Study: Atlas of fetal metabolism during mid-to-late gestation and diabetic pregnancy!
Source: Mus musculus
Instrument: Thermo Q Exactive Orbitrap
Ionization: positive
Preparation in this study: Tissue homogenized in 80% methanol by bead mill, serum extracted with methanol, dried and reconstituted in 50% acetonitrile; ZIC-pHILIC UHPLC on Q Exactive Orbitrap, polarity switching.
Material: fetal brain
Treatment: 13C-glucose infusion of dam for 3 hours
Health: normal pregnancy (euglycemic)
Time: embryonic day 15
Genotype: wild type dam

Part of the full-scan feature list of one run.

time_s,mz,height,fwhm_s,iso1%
653,344.013,9.9e3,21,-
653,309.165,8.2e3,67,-
653,213.121,6.9e3,24,-
653,188.092,6.8e3,65,-
653,117.139,5.9e3,67,-
657,483.991,1.1e5,28,11
657,133.092,2.6e4,14,-
657,505.974,1.1e4,18,-
657,347.023,1.1e4,24,-
657,116.107,8.9e3,80,-
657,169.086,5.8e3,55,-
657,153.091,5.1e3,39,-
661,505.958,3.2e4,24,-
661,133.113,2.0e4,31,-
661,546.986,1.7e4,24,-
661,527.940,1.3e4,31,-
661,527.033,1.2e4,14,-
661,177.087,9.9e3,31,-
661,116.038,9.7e3,25,-
661,119.081,7.7e3,14,-
661,174.160,6.5e3,18,-
664,357.249,1.8e5,24,17
664,306.093,1.8e5,18,11
664,464.080,7.5e4,14,-
664,328.074,6.0e4,18,-
664,155.079,5.8e4,21,-
664,136.107,5.0e4,21,-
664,344.184,4.7e4,21,-
664,465.084,3.8e4,18,-
664,179.128,3.7e4,25,-
664,466.087,3.2e4,14,-
664,163.108,2.6e4,28,-
664,188.175,2.2e4,66,-
664,137.110,1.9e4,21,-
664,177.061,1.6e4,25,-
664,522.987,1.5e4,21,-
664,70.066,1.5e4,25,-
664,486.062,1.3e4,14,-
664,195.059,1.2e4,18,-
664,196.093,1.1e4,21,-
664,221.017,1.0e4,90,-
664,165.070,9.5e3,113,-
664,140.021,7.4e3,60,-
664,206.055,7.2e3,77,-
664,185.117,5.8e3,53,-
664,330.202,5.7e3,57,-
664,156.056,5.3e3,46,-
664,118.082,5.1e3,57,-
668,212.011,4.9e4,32,-
668,306.075,4.8e4,21,-
668,340.062,1.2e4,32,-
668,354.035,7.3e3,63,-
668,262.906,6.4e3,49,-
668,124.044,5.8e3,70,-
668,136.076,4.5e3,32,-
671,372.034,3.7e4,25,-
671,424.101,3.7e4,18,-
671,328.057,9.5e3,14,-
671,186.112,6.5e3,56,-
671,187.108,5.4e3,39,-
671,142.123,5.3e3,42,-
675,203.006,5.3e4,84,13
675,243.157,2.1e4,28,-
675,244.033,1.1e4,73,-
675,158.922,1.1e4,70,-
675,280.983,8.3e3,57,-
675,232.165,7.4e3,25,-
675,218.150,6.7e3,21,-
675,185.990,6.6e3,56,-
675,123.007,5.0e3,35,-
678,142.948,7.3e4,73,-
678,161.105,2.9e4,14,-
678,161.074,2.6e4,28,-
678,164.930,2.5e4,70,-
678,144.102,2.5e4,35,-
678,161.121,2.0e4,11,-
678,104.060,8.5e3,60,-
678,157.170,8.3e3,46,-
678,240.925,8.0e3,60,-
678,118.073,8.0e3,73,-
678,297.960,7.8e3,73,-
678,161.134,7.5e3,25,-
678,171.089,7.4e3,63,-
678,300.983,6.3e3,57,-
678,220.133,5.1e3,28,-
682,212.126,6.0e4,14,-
682,372.215,5.5e4,25,13
682,183.110,4.4e4,21,-
682,362.984,2.1e4,53,-
682,201.973,1.9e4,77,-
682,162.125,1.8e4,25,-
682,188.139,1.6e4,25,-
682,205.092,1.5e4,21,-
682,180.062,1.1e4,70,-
682,223.090,8.6e3,14,-
682,281.087,8.3e3,14,-
682,171.172,7.9e3,38,-
682,205.118,6.5e3,35,-
682,180.904,6.1e3,46,-
682,284.294,5.3e3,32,-
682,152.070,5.2e3,67,-
685,358.029,2.9e4,25,-
685,161.152,2.7e4,21,-
685,161.184,2.5e4,18,-
685,161.121,2.2e4,18,-
685,239.964,8.3e3,46,-
685,240.997,6.1e3,39,-
685,226.936,5.7e3,32,-
689,177.102,2.6e4,46,-
689,603.024,2.0e4,18,-
689,405.009,1.4e4,18,-
689,118.101,7.9e3,63,-
689,601.077,7.1e3,14,-
689,146.117,7.0e3,87,-
689,422.035,6.9e3,14,-
689,104.075,4.5e3,35,-
692,598.067,6.0e4,18,23
692,160.076,2.2e4,49,-
692,219.983,7.1e3,53,-
692,253.180,5.6e3,18,-
692,142.938,4.9e3,25,-
692,190.957,4.8e3,28,-
696,217.950,2.1e4,77,-
696,203.150,1.4e4,28,-
696,499.079,1.2e4,18,-
696,581.003,9.4e3,25,-
696,73.065,5.5e3,28,-
696,396.915,5.5e3,35,-
699,523.997,8.3e4,28,11
699,122.006,4.3e4,67,-
699,563.976,2.3e4,28,29
699,223.954,2.0e4,67,-
699,162.929,1.7e4,70,-
699,562.993,1.6e4,28,-
699,203.956,1.6e4,60,-
699,545.979,1.4e4,21,-
699,586.993,1.1e4,32,-
699,202.921,1.1e4,56,-
699,222.920,8.8e3,49,-
699,585.959,8.2e3,18,-
699,143.048,7.9e3,90,-
699,290.034,7.4e3,63,-
699,313.000,7.0e3,53,-
699,545.963,6.9e3,18,-
699,643.942,6.9e3,21,-
699,142.052,6.1e3,32,-
699,250.994,5.5e3,35,-
699,171.120,4.7e3,21,-
699,242.907,4.5e3,14,-
699,100.025,4.4e3,21,-
703,128.954,3.7e4,63,-
703,261.121,2.7e4,81,-
703,186.944,2.0e4,56,-
703,220.925,1.9e4,73,-
703,242.999,1.7e4,70,-
703,144.927,1.6e4,70,-
703,197.008,1.4e4,67,-
703,256.059,1.3e4,74,-
703,260.010,1.0e4,90,-
703,96.958,9.7e3,63,-
703,203.052,9.4e3,67,-
703,179.028,8.7e3,56,-
703,239.932,8.5e3,60,-
703,136.950,7.6e3,42,-
703,124.004,6.2e3,39,-
703,223.986,5.8e3,35,-
703,118.091,4.6e3,14,-
706,120.972,2.8e4,60,-
706,209.069,2.2e4,42,-
706,186.124,1.7e4,98,-
706,274.056,1.4e4,60,-
706,168.946,1.0e4,56,-
706,202.068,1.0e4,50,-
706,277.094,9.2e3,67,-
706,177.993,7.8e3,42,-
706,273.959,6.8e3,50,-
706,274.993,5.9e3,32,-
706,195.974,5.3e3,21,-
706,137.980,5.2e3,39,-
710,325.160,7.5e4,28,12
710,193.095,4.0e4,53,-
710,163.033,2.1e4,63,-
710,275.090,1.9e4,74,-
714,251.160,6.3e4,27,29
714,84.081,2.1e4,14,-
714,347.141,1.9e4,28,-
714,291.068,1.3e4,63,-
714,405.199,7.7e3,46,-
714,351.937,5.1e3,25,-
717,257.153,6.8e4,55,-
717,249.067,2.7e4,24,-
717,260.171,2.5e4,24,-
717,257.180,2.5e4,27,-
717,160.108,1.0e4,113,-
717,254.169,8.8e3,17,-
717,324.062,8.6e3,17,-
721,147.067,2.2e5,17,11
721,250.050,9.9e4,58,8
721,255.097,9.6e4,34,14
721,209.074,7.5e4,27,-
721,266.078,2.9e4,27,-
721,235.080,2.8e4,103,-
721,231.069,2.7e4,24,-
721,204.134,2.7e4,20,-
721,399.144,2.5e4,97,-
721,363.046,2.3e4,27,-
721,225.052,2.1e4,20,-
721,236.073,2.1e4,383,-
721,289.040,1.9e4,24,-
721,246.194,1.5e4,17,-
721,311.035,1.1e4,17,-
721,299.305,9.5e3,133,-
721,284.076,6.9e3,17,-
724,146.165,1.2e5,83,7
724,212.105,9.0e4,84,-
724,251.135,9.0e4,23,18
724,210.108,8.9e4,23,-
724,359.163,6.9e4,17,-
724,147.103,6.8e4,23,-
724,267.112,6.7e4,23,-
724,226.086,6.1e4,27,-
724,267.071,4.6e4,23,-
724,229.154,4.3e4,27,-
724,317.218,4.0e4,23,-
724,353.146,3.2e4,20,-
724,123.594,3.2e4,27,-
724,289.053,3.2e4,20,-
724,267.058,2.9e4,23,-
724,207.050,2.9e4,20,-
724,247.178,2.5e4,20,-
724,435.158,2.3e4,17,-
724,377.161,1.9e4,17,-
724,345.048,1.8e4,17,-
724,413.176,1.4e4,13,-
724,130.091,1.3e4,13,-
724,228.118,1.3e4,17,-
724,288.131,1.3e4,17,-
724,335.186,1.2e4,13,-
724,173.128,1.2e4,416,-
724,286.201,9.0e3,34,-
724,83.061,8.9e3,76,-
724,200.184,8.2e3,76,-
724,100.040,7.5e3,21,-
727,315.199,2.3e5,17,15
727,191.102,1.7e5,26,10
727,315.187,1.5e5,20,20
727,185.068,1.4e5,17,-
727,337.181,1.2e5,17,11
727,212.012,1.0e5,20,-
727,129.102,9.1e4,23,-
727,461.292,6.5e4,13,-
727,212.174,6.5e4,50,-
727,337.169,6.1e4,17,21
727,331.164,6.0e4,20,-
727,413.163,5.8e4,17,23
727,477.270,4.1e4,17,-
727,483.274,3.9e4,17,-
727,499.252,2.1e4,13,-
727,402.164,2.0e4,13,-
727,435.146,2.0e4,17,-
727,581.250,2.0e4,13,-
727,285.069,1.9e4,17,-
727,216.631,1.9e4,20,-
727,207.092,1.8e4,26,-
727,380.181,1.7e4,13,-
727,559.268,1.6e4,13,-
727,246.078,1.5e4,20,-
727,457.140,1.3e4,13,-
727,380.170,1.2e4,20,-
727,244.096,1.1e4,17,-
727,454.195,1.1e4,13,-
727,246.140,9.8e3,20,-
727,370.233,7.5e3,73,-
730,84.081,1.3e5,20,-
730,147.104,8.2e4,23,-
730,340.189,4.1e4,23,-
730,423.182,2.1e4,27,-
730,130.070,1.7e4,20,-
730,130.125,1.6e4,20,-
730,74.024,1.2e4,63,-
730,235.117,1.1e4,163,-
730,358.127,9.6e3,17,-
734,490.165,1.6e5,19,17
734,147.136,6.2e4,30,-
734,174.124,6.2e4,19,-
734,512.147,4.1e4,13,-
734,636.256,3.1e4,16,-
734,112.076,1.9e4,30,-
734,225.090,1.3e4,30,-
734,147.082,1.2e4,26,-
734,114.055,9.1e3,756,-
737,147.131,2.0e5,23,-
737,147.096,4.9e4,43,-
737,490.150,4.4e4,26,41
737,506.128,3.6e4,23,-
737,385.244,2.5e4,19,-
737,262.050,2.2e4,26,-
737,394.189,9.4e3,67,-
740,789.251,2.0e5,16,39
740,256.165,1.1e5,490,14
740,811.221,4.7e4,16,-
740,679.269,4.0e4,16,-
740,130.050,3.8e4,26,-
740,176.034,2.2e4,13,-
740,246.133,2.0e4,36,-
740,546.159,1.9e4,13,-
740,827.197,1.6e4,16,-
740,833.208,1.5e4,19,-
740,512.131,1.3e4,19,-
740,264.159,9.9e3,70,-
740,117.139,9.1e3,57,-
740,171.089,7.9e3,26,-
743,353.118,1.8e5,13,-
743,681.100,1.7e5,13,-
743,276.071,1.6e5,19,11
743,986.195,1.6e5,13,45
743,212.178,1.4e5,26,5
743,73.903,1.2e5,10,-
743,194.045,1.1e5,19,-
743,212.061,9.9e4,84,-
743,286.055,9.8e4,19,-
743,212.055,8.0e4,19,-
743,213.094,8.0e4,53,-
743,533.164,7.6e4,19,17
743,258.060,7.0e4,19,-
743,687.110,6.7e4,23,28
743,397.108,6.6e4,16,-
743,981.241,6.4e4,13,-
743,326.090,5.8e4,19,-
743,643.145,5.4e4,16,-
743,212.081,4.5e4,49,-
743,383.217,4.0e4,77,-
743,876.214,4.0e4,16,-
743,212.136,3.8e4,43,-
743,80.518,3.3e4,19,-
743,327.093,3.0e4,13,-
743,240.050,2.6e4,13,-
743,84.044,2.1e4,23,-
743,629.159,1.9e4,13,-
743,400.053,1.8e4,16,-
743,401.247,1.8e4,53,-
743,703.078,1.7e4,19,-
743,813.211,1.5e4,13,-
743,206.102,1.3e4,60,-
743,332.185,1.3e4,105,-
743,157.028,1.1e4,376,-
743,225.123,1.1e4,56,-
743,422.035,1.1e4,19,-
743,278.211,9.3e3,218,-
743,171.053,9.3e3,16,-
743,242.158,8.6e3,23,-
743,112.051,8.4e3,174,-
743,104.059,8.1e3,117,-
746,212.127,1.3e5,33,7
746,322.228,1.1e5,23,-
746,212.064,7.1e4,26,-
746,177.124,7.0e4,33,-
746,401.049,6.5e4,29,-
746,322.020,5.6e4,19,-
746,571.120,5.3e4,16,-
746,348.072,2.5e4,16,-
746,212.078,2.3e4,56,-
746,667.106,1.8e4,16,-
746,382.200,1.7e4,40,-
746,342.202,1.7e4,23,-
746,166.050,1.5e4,36,-
746,743.104,1.4e4,13,-
746,415.210,1.1e4,204,-
746,118.100,1.0e4,74,-
746,244.117,9.8e3,209,-
746,104.082,9.2e3,109,-
746,92.071,9.0e3,89,-
746,195.065,8.6e3,92,-
750,385.072,1.2e5,29,27
750,212.014,1.2e5,47,-
750,496.188,6.6e4,16,-
750,70.065,3.7e4,10,-
750,212.074,2.7e4,39,-
750,212.117,2.3e4,23,-
750,212.069,1.5e4,53,-
750,316.161,1.1e4,50,-
750,139.112,8.8e3,133,-
753,175.113,1.8e5,23,-
753,366.040,1.1e5,29,14
753,175.178,1.1e5,33,15
753,175.104,5.5e4,24,-
753,407.054,4.8e4,26,26
753,175.135,4.4e4,34,-
753,423.031,2.8e4,23,-
753,388.022,2.6e4,23,-
753,464.003,2.0e4,26,-
753,157.108,2.0e4,16,-
753,442.022,1.7e4,29,-
753,429.036,1.6e4,26,-
753,709.934,1.5e4,20,-
753,464.017,1.4e4,29,-
753,445.013,1.2e4,20,-
753,370.233,8.6e3,61,-
756,386.206,2.0e5,24,16
756,212.058,8.1e4,43,-
